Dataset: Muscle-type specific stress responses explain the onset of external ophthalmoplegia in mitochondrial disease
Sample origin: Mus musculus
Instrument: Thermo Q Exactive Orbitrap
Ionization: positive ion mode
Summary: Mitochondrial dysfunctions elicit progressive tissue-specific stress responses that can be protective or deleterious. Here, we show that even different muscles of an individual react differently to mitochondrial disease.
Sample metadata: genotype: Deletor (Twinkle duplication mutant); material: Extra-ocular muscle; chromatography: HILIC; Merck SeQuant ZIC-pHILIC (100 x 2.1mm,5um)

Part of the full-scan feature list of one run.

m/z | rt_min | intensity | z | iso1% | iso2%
264.240 | 2.33 | 3.7e5 | - | - | -
318.264 | 2.33 | 3.6e5 | - | - | -
289.180 | 2.33 | 3.6e5 | - | - | -
326.305 | 2.33 | 3.6e5 | - | - | -
282.279 | 2.35 | 1.7e6 | 1 | 24 | -
257.175 | 2.35 | 1.7e6 | - | - | -
345.264 | 2.35 | 1.6e6 | - | - | -
293.211 | 2.35 | 1.6e6 | - | - | -
310.310 | 2.35 | 1.6e6 | 1 | 21 | -
283.227 | 2.35 | 1.6e6 | - | - | -
462.342 | 2.35 | 1.5e6 | - | - | -
288.217 | 2.35 | 1.2e6 | - | - | -
328.248 | 2.35 | 1.1e6 | - | - | -
392.337 | 2.35 | 1.1e6 | - | - | -
229.180 | 2.35 | 9.1e5 | - | - | -
287.222 | 2.35 | 8.3e5 | - | - | -
300.290 | 2.35 | 8.2e5 | - | - | -
370.258 | 2.35 | 8.2e5 | - | - | -
306.243 | 2.35 | 8.0e5 | - | - | -
331.248 | 2.35 | 7.6e5 | - | - | -
339.289 | 2.35 | 6.7e5 | - | - | -
412.291 | 2.35 | 6.6e5 | - | - | -
396.260 | 2.35 | 5.9e5 | - | - | -
445.316 | 2.35 | 5.8e5 | - | - | -
429.321 | 2.35 | 5.3e5 | - | - | -
335.222 | 2.35 | 5.3e5 | - | - | -
313.201 | 2.35 | 4.8e5 | - | - | -
308.280 | 2.35 | 4.6e5 | - | - | -
358.222 | 2.35 | 4.5e5 | - | - | -
324.253 | 2.35 | 4.5e5 | - | - | -
284.267 | 2.35 | 4.4e5 | - | - | -
306.300 | 2.35 | 4.4e5 | - | - | -
436.269 | 2.35 | 3.7e5 | - | - | -
421.335 | 2.35 | 3.6e5 | - | - | -
340.212 | 2.35 | 3.3e5 | - | - | -
337.222 | 2.35 | 3.1e5 | - | - | -
254.220 | 2.35 | 2.9e5 | - | - | -
239.164 | 2.37 | 1.6e6 | - | - | -
357.300 | 2.37 | 1.5e6 | - | - | -
273.170 | 2.37 | 1.4e6 | - | - | -
